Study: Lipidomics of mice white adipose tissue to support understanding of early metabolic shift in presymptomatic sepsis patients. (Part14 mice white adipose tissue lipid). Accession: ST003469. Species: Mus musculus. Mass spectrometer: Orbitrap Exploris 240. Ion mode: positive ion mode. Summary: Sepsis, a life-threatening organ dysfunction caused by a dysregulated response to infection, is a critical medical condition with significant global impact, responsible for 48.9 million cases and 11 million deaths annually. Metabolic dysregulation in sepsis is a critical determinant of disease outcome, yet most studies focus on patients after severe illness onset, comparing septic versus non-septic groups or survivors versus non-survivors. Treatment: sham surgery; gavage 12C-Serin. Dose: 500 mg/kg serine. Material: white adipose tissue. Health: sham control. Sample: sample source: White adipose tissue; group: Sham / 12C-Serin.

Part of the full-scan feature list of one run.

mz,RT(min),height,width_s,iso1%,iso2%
408.368,14.43,1.6e5,12,-,-
898.169,14.43,1.6e5,11,-,-
1369.165,14.44,1.5e6,3,109,84
1370.207,14.44,1.3e6,3,66,-
1369.603,14.44,1.3e6,3,111,77
1409.410,14.44,1.1e6,5,-,-
1368.164,14.44,1.0e6,3,-,-
1389.307,14.44,9.2e5,3,132,-
1369.559,14.44,9.0e5,3,-,-
359.028,14.44,6.8e5,3,-,-
949.689,14.44,6.0e5,7,78,-
1395.400,14.44,6.0e5,4,-,-
299.062,14.44,5.2e5,5,-,-
355.070,14.44,4.9e5,3,-,-
1355.359,14.44,4.8e5,3,-,-
1439.461,14.44,4.4e5,2,64,-
886.750,14.44,4.4e5,15,-,-
240.096,14.44,3.7e5,82,-,-
628.194,14.44,3.5e5,8,-,-
666.687,14.44,3.3e5,34,42,-
570.458,14.44,3.0e5,98,-,-
971.809,14.44,2.5e5,5,-,-
285.010,14.44,2.4e5,3,-,-
1438.457,14.44,2.2e5,3,-,-
342.852,14.44,2.1e5,3,-,-
1333.336,14.44,2.1e5,3,-,-
239.149,14.44,1.9e5,20,-,-
686.440,14.44,1.9e5,13,-,-
587.366,14.44,1.7e5,25,-,-
342.602,14.44,1.7e5,3,-,-
602.447,14.44,1.6e5,17,-,-
564.359,14.44,1.6e5,28,-,-
372.102,14.44,1.6e5,25,-,-
1382.290,14.46,1.4e6,26,-,-
933.717,14.46,1.1e6,6,68,31
1369.210,14.46,9.3e5,3,-,-
1368.603,14.46,8.9e5,3,-,-
203.086,14.46,5.9e5,4,-,-
1126.390,14.46,3.7e5,3,91,-
1354.361,14.46,3.3e5,3,-,-
1383.396,14.46,3.1e5,4,111,-
639.660,14.46,3.1e5,16,-,-
1469.456,14.46,3.0e5,3,-,-
268.978,14.46,2.9e5,3,-,-
220.935,14.46,2.4e5,76,-,-
840.122,14.46,2.2e5,5,-,-
1481.241,14.46,2.1e5,25,-,-
521.328,14.46,2.0e5,6,-,-
220.039,14.46,2.0e5,7,-,-
992.738,14.46,1.8e5,8,-,-
743.546,14.46,1.7e5,8,-,-
665.500,14.46,1.6e5,5,-,-
1334.347,14.47,5.4e5,4,105,104
295.957,14.47,4.1e5,96,-,-
1479.243,14.47,3.8e5,24,-,-
1102.211,14.47,3.1e5,5,53,-
1100.213,14.47,2.7e5,7,82,-
951.285,14.47,1.9e5,3,71,-
463.130,14.47,1.7e5,53,-,-
598.453,14.47,1.6e5,6,-,-
1252.229,14.47,1.6e5,8,-,-
756.634,14.47,1.5e5,5,-,-
788.479,14.47,1.5e5,33,-,-
648.629,14.48,2.0e6,4,43,13
670.611,14.48,9.4e5,5,-,-
956.791,14.48,4.5e5,5,75,-
984.823,14.48,3.7e5,8,53,-
1476.241,14.48,3.4e5,24,-,-
970.805,14.48,2.8e5,7,-,-
1354.255,14.48,2.8e5,12,110,-
722.722,14.48,2.3e5,3,-,-
513.322,14.48,2.0e5,4,-,-
951.692,14.48,1.9e5,7,-,-
499.314,14.48,1.8e5,5,-,-
593.598,14.49,3.0e5,33,-,-
569.434,14.49,2.1e5,20,-,-
829.716,14.49,1.6e5,8,-,-
861.737,14.50,1.7e5,19,-,-
917.720,14.51,3.7e5,10,59,-
968.827,14.51,1.8e5,9,55,-
1040.245,14.52,3.6e5,4,104,107
913.768,14.52,3.1e5,10,-,-
1235.363,14.52,2.6e5,3,-,-
1308.301,14.52,2.5e5,12,-,-
832.702,14.52,1.6e5,6,-,-
1262.384,14.52,1.6e5,3,-,-
1323.323,14.55,1.7e6,18,118,86
712.645,14.55,1.2e6,4,48,14
661.538,14.55,1.2e6,4,44,-
677.512,14.55,7.2e5,4,42,-
698.629,14.55,7.1e5,4,40,-
1327.322,14.55,5.0e5,13,51,32
963.322,14.55,4.2e5,3,94,66
962.322,14.55,4.0e5,4,-,-
933.705,14.55,2.5e5,7,-,-
1310.301,14.55,2.5e5,19,-,-
777.234,14.56,2.4e5,14,-,-
1368.275,14.56,1.8e5,3,126,107
914.780,14.57,9.3e5,5,64,-
1211.294,14.57,6.4e5,6,57,-
